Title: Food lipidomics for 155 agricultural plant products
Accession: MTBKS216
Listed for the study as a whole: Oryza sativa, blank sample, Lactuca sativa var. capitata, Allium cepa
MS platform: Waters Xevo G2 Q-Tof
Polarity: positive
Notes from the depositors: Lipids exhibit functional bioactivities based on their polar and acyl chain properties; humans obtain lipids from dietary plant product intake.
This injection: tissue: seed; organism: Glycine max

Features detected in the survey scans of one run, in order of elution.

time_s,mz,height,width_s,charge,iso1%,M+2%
721,902.8013,1.2e3,4,-,-,-
721,717.4427,8.8e2,6,-,-,-
722,251.1871,1.9e3,3,-,-,-
722,808.7215,5.3e2,1,-,-,-
722,167.0328,5.3e2,3,-,-,-
722,741.4426,6.7e2,2,-,-,-
722,428.3751,6.1e2,2,-,-,-
722,872.7662,2.6e3,5,1,41,-
722,899.7811,2.0e3,3,-,-,-
722,716.5236,1.6e3,3,-,-,-
722,129.1026,1.8e3,9,-,-,-
722,207.1575,7.0e2,9,-,-,-
722,717.5047,6.4e2,1,-,-,-
722,719.5320,5.9e2,2,-,-,-
723,688.4783,7.4e2,3,-,-,-
723,279.1590,2.1e3,18,-,-,-
723,712.4843,1.4e3,8,-,-,-
723,876.7976,1.4e3,2,1,46,23
723,894.7443,1.4e3,3,-,-,-
723,870.7468,9.8e2,3,-,-,-
723,610.5324,7.8e2,2,-,-,-
723,893.6955,6.0e2,2,-,-,-
723,696.4761,5.7e2,2,-,-,-
723,898.7801,3.4e3,5,-,-,-
723,720.4696,9.1e2,5,-,-,-
723,211.1347,7.2e2,3,-,-,-
723,901.7990,6.8e2,7,-,-,-
723,874.7691,1.8e3,4,-,-,-
723,167.1082,6.9e2,2,-,-,-
723,1043.9778,5.7e2,4,-,-,-
723,195.1260,5.7e2,5,-,-,-
723,241.1457,5.4e2,2,-,-,-
724,420.3173,1.3e3,4,-,-,-
724,245.1441,7.1e2,2,-,-,-
724,413.2632,1.1e3,1,-,-,-
724,399.3435,1.7e3,7,1,22,-
724,444.4041,1.1e3,7,-,-,-
724,237.1695,8.0e2,4,-,-,-
725,251.1830,2.4e3,3,-,-,-
725,717.4546,1.6e3,3,-,-,-
725,193.1192,7.4e2,2,-,-,-
725,876.8146,6.5e2,2,-,-,-
725,877.8119,6.0e2,1,-,-,-
725,392.2863,2.8e3,54,-,-,-
725,228.1965,2.2e3,20,-,-,-
725,894.7529,1.3e3,4,-,-,-
725,1196.1412,6.2e2,3,1,72,-
725,903.8132,6.1e2,4,-,-,-
725,899.7934,1.3e3,4,-,-,-
725,723.4928,5.9e2,3,-,-,-
726,171.1491,1.4e3,13,-,-,-
727,718.5352,1.3e3,8,1,38,-
727,267.1460,1.1e3,1,-,-,-
727,227.1343,7.0e2,3,-,-,-
727,309.2226,6.3e2,3,-,-,-
727,1042.9605,1.1e3,4,-,-,-
727,717.4277,6.1e2,5,-,-,-
727,103.1077,5.7e2,3,-,-,-
727,449.3366,1.1e3,3,-,-,-
727,211.1352,8.6e2,6,-,-,-
727,155.1001,5.7e2,3,-,-,-
727,228.1983,2.6e3,3,-,-,-
727,190.9594,1.2e3,3,-,-,-
727,441.2995,7.0e2,3,-,-,-
728,712.5056,1.6e3,2,-,-,-
728,1004.9651,1.0e3,3,1,94,-
728,717.5168,8.3e2,3,-,-,-
728,719.5519,5.9e2,6,-,-,-
728,689.4926,5.2e2,2,-,-,-
728,420.3212,1.5e3,5,1,23,-
728,193.1464,1.2e3,8,-,-,-
728,195.1197,7.9e2,1,-,-,-
728,205.0878,7.4e2,7,-,-,-
728,894.7689,6.7e2,4,-,-,-
728,280.1607,5.6e2,6,-,-,-
728,441.2895,5.5e2,2,-,-,-
728,129.1042,1.2e3,5,-,-,-
728,873.7837,1.5e3,2,-,-,-
728,894.7497,1.1e3,1,1,37,-
728,217.1071,7.5e2,2,-,-,-
728,211.0960,6.9e2,3,-,-,-
728,225.1121,5.6e2,3,-,-,-
728,713.4999,5.3e2,5,-,-,-
729,149.9290,1.5e3,2,-,-,-
729,449.3499,8.7e2,2,-,-,-
729,428.3819,7.4e2,6,-,-,-
729,720.4771,6.2e2,2,-,-,-
729,696.4778,5.2e2,4,-,-,-
729,399.3517,1.3e3,4,-,-,-
729,1005.9474,7.7e2,2,-,-,-
729,717.4537,6.8e2,2,-,-,-
729,688.4850,6.5e2,5,-,-,-
730,169.0869,1.1e3,6,-,-,-
730,897.7788,1.1e3,5,-,-,-
730,718.4245,6.1e2,1,-,-,-
730,900.7992,1.2e3,3,-,-,-
730,195.1244,9.8e2,2,-,-,-
730,449.3360,8.8e2,6,-,-,-
730,903.8069,8.1e2,4,-,-,-
730,902.8209,7.2e2,5,-,-,-
730,229.1447,5.5e2,4,-,-,-
730,139.0468,5.2e2,3,-,-,-
730,190.9579,1.5e3,2,-,-,-
730,897.7667,1.2e3,3,-,-,-
730,695.4678,1.1e3,5,-,-,-
730,901.8163,7.6e2,3,-,-,-
730,338.3418,6.1e2,6,-,-,-
731,715.5171,1.9e3,4,-,-,-
731,1004.9525,1.2e3,4,-,-,-
731,873.7547,8.2e2,2,-,-,-
731,279.1624,1.8e3,1,-,-,-
731,237.1714,7.4e2,3,-,-,-
731,371.3160,9.4e2,3,-,-,-
732,1005.9576,9.4e2,3,-,-,-
732,717.4399,7.4e2,3,-,-,-
732,346.2695,6.3e2,3,-,-,-
732,207.1616,5.7e2,8,-,-,-
732,691.5146,1.8e3,3,1,49,-
732,874.7937,1.1e3,2,-,-,-
732,902.8007,6.6e2,1,-,-,-
732,848.7655,5.4e2,2,-,-,-
732,151.0976,1.2e3,16,-,-,-
732,901.7887,7.2e2,4,-,-,-
732,393.2901,6.3e2,2,-,-,-
732,444.4053,1.2e3,1,-,-,-
732,193.1429,1.0e3,3,-,-,-
733,712.4892,1.3e3,9,-,-,-
733,183.1072,9.5e2,2,-,-,-
733,169.0897,8.0e2,4,-,-,-
733,163.1343,6.1e2,6,-,-,-
733,872.7749,1.3e3,2,-,-,-
733,279.1588,2.3e3,15,-,-,-
733,147.9322,2.1e3,14,-,-,-
733,227.1316,1.1e3,7,-,-,-
733,129.1089,5.3e2,2,-,-,-
733,399.3508,1.0e3,2,-,-,-
733,201.1111,8.4e2,3,-,-,-
734,121.1229,3.0e3,130,1,6,-
734,691.5046,1.7e3,4,-,-,-
734,420.3251,1.5e3,3,-,-,-
734,718.5344,1.1e3,9,-,-,-
734,167.1064,8.0e2,3,-,-,-
734,673.4950,6.6e2,2,-,-,-
734,205.0967,6.0e2,2,-,-,-
734,433.3289,5.3e2,2,-,-,-
734,898.8148,6.9e2,3,-,-,-
734,450.3557,5.7e2,2,-,-,-
734,280.1674,5.4e2,3,-,-,-
734,717.5255,1.1e3,2,-,-,-
734,873.7732,8.2e2,7,-,-,-
734,309.2199,5.7e2,3,-,-,-
734,876.7838,5.3e2,2,-,-,-
734,899.7780,1.2e3,2,-,-,-
734,719.4646,1.2e3,7,-,-,-
734,193.1464,1.1e3,4,-,-,-
734,279.0930,5.9e2,4,-,-,-
735,896.7573,1.2e3,5,-,-,-
735,244.1897,6.4e2,2,-,-,-
735,205.0863,6.3e2,6,-,-,-
735,445.4016,6.3e2,2,-,-,-
735,696.4614,6.0e2,1,-,-,-
735,721.4708,7.4e2,2,-,-,-
735,102.0900,5.6e2,2,-,-,-
735,896.7722,2.8e3,4,-,-,-
735,901.8028,1.3e3,3,-,-,-
735,371.3154,1.2e3,3,-,-,-
735,900.7671,9.5e2,3,-,-,-
735,902.8299,6.5e2,4,-,-,-
735,877.8017,5.8e2,2,-,-,-
735,895.7528,5.3e2,2,-,-,-
735,399.3472,1.4e3,6,1,18,-
735,449.3483,8.1e2,3,-,-,-
735,478.3679,5.7e2,2,-,-,-
736,485.4272,5.8e2,2,-,-,-
736,213.1149,5.4e2,4,-,-,-
736,157.0862,8.2e2,2,-,-,-
736,169.0913,6.6e2,3,-,-,-
736,117.0927,5.9e2,2,-,-,-
736,183.0979,1.1e3,5,-,-,-
736,1068.9838,6.6e2,3,-,-,-
736,436.3355,5.9e2,4,-,-,-
736,717.4578,5.9e2,3,-,-,-
736,125.1013,5.3e2,3,-,-,-
737,897.7724,1.6e3,4,-,-,-
737,139.0488,6.0e2,6,-,-,-
737,211.1399,8.0e2,2,-,-,-
737,894.7519,6.7e2,4,-,-,-
737,137.0969,5.7e2,2,-,-,-
738,716.5203,1.9e3,9,-,-,-
738,874.7777,1.2e3,5,-,-,-
738,873.7692,8.0e2,4,-,-,-
738,171.1423,6.3e2,2,-,-,-
738,691.5137,1.6e3,6,-,-,-
738,444.4002,8.6e2,6,-,-,-
738,213.1088,6.2e2,2,-,-,-
738,420.3185,1.4e3,3,-,-,-
738,169.0877,9.7e2,14,-,-,-
738,413.2637,9.8e2,1,-,-,-
738,719.5428,6.9e2,3,-,-,-
738,171.1030,6.3e2,4,-,-,-
738,153.0926,6.0e2,3,-,-,-
739,211.1287,9.4e2,2,-,-,-
739,225.1157,6.4e2,2,-,-,-
739,1068.9917,1.3e3,6,1,58,-
739,214.0883,7.7e2,2,-,-,-
739,720.4653,6.9e2,2,-,-,-
739,721.4800,6.4e2,2,-,-,-
739,309.2232,5.3e2,3,-,-,-
739,903.8168,7.6e2,6,-,-,-
739,195.1233,7.4e2,4,-,-,-
739,226.1811,7.0e2,2,-,-,-
739,696.4704,6.5e2,6,-,-,-
739,413.2701,6.3e2,2,-,-,-
739,713.4892,1.1e3,1,-,-,-
740,187.0944,6.5e2,2,-,-,-
740,229.1452,6.4e2,2,-,-,-
740,309.2314,6.0e2,2,-,-,-
740,450.3507,5.4e2,2,-,-,-
740,279.1632,1.6e3,4,1,26,-
740,260.1494,7.0e2,2,-,-,-
740,183.1020,6.2e2,3,-,-,-
740,243.1198,5.6e2,1,-,-,-
740,114.0923,5.5e2,3,-,-,-
740,719.5519,5.4e2,2,-,-,-
740,477.3628,5.3e2,4,-,-,-
740,875.7865,6.7e2,3,-,-,-
740,1030.9826,6.0e2,4,-,-,-
740,103.1124,1.1e3,13,-,-,-
740,171.1460,1.1e3,3,-,-,-
740,717.4461,6.6e2,4,-,-,-
741,129.1025,1.5e3,12,-,-,-
741,870.7552,6.4e2,2,-,-,-
741,149.9322,1.9e3,11,-,-,-
741,898.7896,1.8e3,3,-,-,-
741,902.8138,9.8e2,3,-,-,-
741,872.7704,2.7e3,3,-,-,-
741,898.7814,2.2e3,3,-,-,-
741,897.7643,1.3e3,5,-,-,-
741,895.7572,7.5e2,4,-,-,-
741,237.1730,5.9e2,3,-,-,-
741,280.1598,5.5e2,3,-,-,-
742,267.1494,7.1e2,2,-,-,-
742,697.4661,5.4e2,3,-,-,-
742,338.3423,5.4e2,2,-,-,-
742,245.1398,5.8e2,5,-,-,-
742,692.5177,1.0e3,3,-,-,-
742,876.8090,6.5e2,4,-,-,-
742,877.7915,5.7e2,3,-,-,-
742,151.1101,5.6e2,3,-,-,-
742,695.4543,1.7e3,3,1,38,-
742,169.0847,1.4e3,2,-,-,-
742,673.4748,6.7e2,2,-,-,-
742,894.7570,6.6e2,2,-,-,-
742,717.5286,5.9e2,5,-,-,-
743,153.0892,5.7e2,2,-,-,-
743,384.3449,5.5e2,2,-,-,-
743,251.1852,1.9e3,24,-,-,-
743,449.3483,6.5e2,2,-,-,-
743,898.7980,1.8e3,3,-,-,-
743,188.9594,1.7e3,22,-,-,-
743,309.2265,7.1e2,3,-,-,-
743,173.0811,6.8e2,2,-,-,-
743,393.2934,5.9e2,5,-,-,-
743,213.1109,5.9e2,2,-,-,-
743,718.5356,1.5e3,2,-,-,-
743,692.5054,8.3e2,2,-,-,-
744,427.3779,2.1e3,13,1,20,-
744,399.3461,1.5e3,10,-,-,-
744,371.3169,9.5e2,10,-,-,-
744,293.1748,5.4e2,5,-,-,-
744,712.4928,1.2e3,8,-,-,-
744,715.4883,1.0e3,3,-,-,-
744,205.0862,7.2e2,5,-,-,-
744,688.4911,5.8e2,2,-,-,-
744,269.2481,5.8e2,1,-,-,-
744,712.4796,1.1e3,2,-,-,-
744,877.8179,7.3e2,3,-,-,-
744,413.2670,6.5e2,6,-,-,-
745,207.1639,7.9e2,4,-,-,-
745,897.7819,2.4e3,2,-,-,-
745,427.3746,2.1e3,2,-,-,-
745,719.4638,1.4e3,7,-,-,-
745,873.7672,1.2e3,3,-,-,-
745,902.8189,1.1e3,2,-,-,-
745,717.5170,9.9e2,3,1,73,-
745,692.5213,8.1e2,6,-,-,-
745,444.4098,7.8e2,3,-,-,-
745,102.0900,6.1e2,2,-,-,-
745,848.7773,5.5e2,3,-,-,-
745,898.7834,2.4e3,4,-,-,-
745,896.7570,2.3e3,2,-,-,-
745,874.7821,2.1e3,2,-,-,-
745,102.0926,7.6e2,6,-,-,-
745,449.3405,7.6e2,2,-,-,-
745,719.5429,5.4e2,2,-,-,-
746,717.4442,7.7e2,3,-,-,-
746,338.3454,6.1e2,2,-,-,-
746,896.7733,2.0e3,6,1,80,-
746,894.7473,1.0e3,3,-,-,-
746,225.1118,5.8e2,7,-,-,-
746,899.7929,1.3e3,5,-,-,-
746,876.7931,9.5e2,2,-,-,-
746,875.7975,8.4e2,3,-,-,-
746,171.1511,7.6e2,4,-,-,-
746,721.4847,6.4e2,2,-,-,-
746,436.3466,5.3e2,3,-,-,-
746,900.7979,1.5e3,15,-,-,-
746,902.8084,1.5e3,2,-,-,-
747,227.1301,1.1e3,3,-,-,-
747,712.4859,1.1e3,1,1,68,-
747,717.5109,8.4e2,1,-,-,-
747,433.3284,5.8e2,3,-,-,-
747,163.1346,7.2e2,1,-,-,-
747,903.7857,6.3e2,2,-,-,-
747,211.1338,9.2e2,16,-,-,-
748,129.1072,9.9e2,3,-,-,-
748,229.1447,5.8e2,2,-,-,-
748,427.3775,2.1e3,16,1,27,-
748,279.1620,1.9e3,5,-,-,-
748,420.3183,1.5e3,16,-,-,-
749,688.4980,9.6e2,4,-,-,-
749,1018.9712,6.9e2,2,-,-,-
749,894.7596,6.2e2,4,-,-,-
749,719.4527,1.1e3,3,1,73,-
749,413.2690,9.9e2,1,-,-,-
749,115.0751,6.8e2,3,-,-,-
749,691.5084,1.7e3,7,-,-,-
749,156.1105,7.3e2,1,-,-,-
749,302.1933,6.2e2,3,-,-,-
749,267.1579,6.1e2,2,-,-,-
749,719.5365,5.8e2,2,-,-,-
749,213.1116,5.6e2,2,-,-,-
749,716.5175,1.9e3,10,-,-,-
749,227.1258,9.2e2,7,-,-,-
749,217.1083,7.1e2,3,-,-,-
749,255.1588,5.8e2,5,-,-,-
750,279.1578,1.4e3,5,-,-,-
750,449.3395,9.9e2,6,-,-,-
750,171.1483,9.7e2,9,-,-,-
750,169.1205,6.3e2,2,-,-,-
750,149.9295,2.3e3,6,-,-,-
750,872.7782,1.7e3,2,1,35,-
750,327.0733,8.9e2,1,-,-,-
750,876.8003,7.1e2,4,-,-,-
750,697.4899,6.8e2,2,-,-,-
750,441.3000,6.6e2,1,-,-,-
750,897.7654,7.8e2,5,-,-,-
750,1018.9543,6.7e2,3,-,-,-
750,697.4714,6.6e2,6,1,34,-
750,102.0897,6.4e2,2,-,-,-
750,1019.9901,7.1e2,3,-,-,-
750,169.1285,6.7e2,1,-,-,-
750,901.7859,5.8e2,2,-,-,-
751,720.5513,6.2e2,2,-,-,-
751,717.5122,8.9e2,3,-,-,-
751,413.2639,7.8e2,2,-,-,-
751,1018.9734,7.0e2,1,-,-,-
751,193.1444,1.4e3,6,-,-,-
752,188.9588,1.5e3,7,-,-,-
752,902.8115,6.6e2,8,-,-,-
752,201.1118,6.3e2,2,-,-,-
752,1019.9730,8.9e2,4,-,-,-
752,688.4851,8.4e2,4,1,56,-
752,101.0631,6.5e2,3,-,-,-
752,171.1296,5.5e2,4,-,-,-
752,717.4416,9.9e2,3,-,-,-
752,399.3395,9.6e2,2,-,-,-
752,872.7686,9.5e2,3,-,-,-
752,199.0998,7.6e2,2,-,-,-
752,139.1149,6.9e2,2,-,-,-
752,444.4030,1.1e3,6,-,-,-
752,229.1422,8.7e2,2,-,-,-
752,269.2472,5.5e2,4,-,-,-
753,111.0913,7.6e2,2,-,-,-
753,720.4591,7.0e2,6,-,-,-
753,309.2317,5.7e2,2,-,-,-
753,873.7745,7.1e2,2,-,-,-
753,393.2819,5.5e2,2,-,-,-
754,716.5169,1.8e3,5,-,-,-
754,399.3527,8.5e2,5,-,-,-
754,237.1729,6.0e2,4,-,-,-
754,205.0864,5.8e2,2,-,-,-
754,721.4665,5.5e2,3,-,-,-
754,875.7941,6.2e2,3,-,-,-
754,896.7643,1.5e3,8,-,-,-
754,874.7797,9.6e2,4,-,-,-
754,157.0850,6.1e2,2,-,-,-
754,139.0492,5.5e2,3,-,-,-
754,712.4847,1.4e3,4,-,-,-
754,171.1536,9.1e2,3,-,-,-
755,400.3513,5.3e2,4,-,-,-
755,155.1080,9.5e2,1,-,-,-
755,195.1272,9.2e2,4,-,-,-
755,392.2883,2.4e3,9,-,-,-
755,167.1059,7.4e2,5,-,-,-
755,692.4921,6.3e2,2,-,-,-
755,384.3456,6.2e2,2,-,-,-
755,741.4480,5.3e2,3,-,-,-
756,695.4603,1.4e3,4,-,-,-
756,413.2640,7.4e2,10,-,-,-
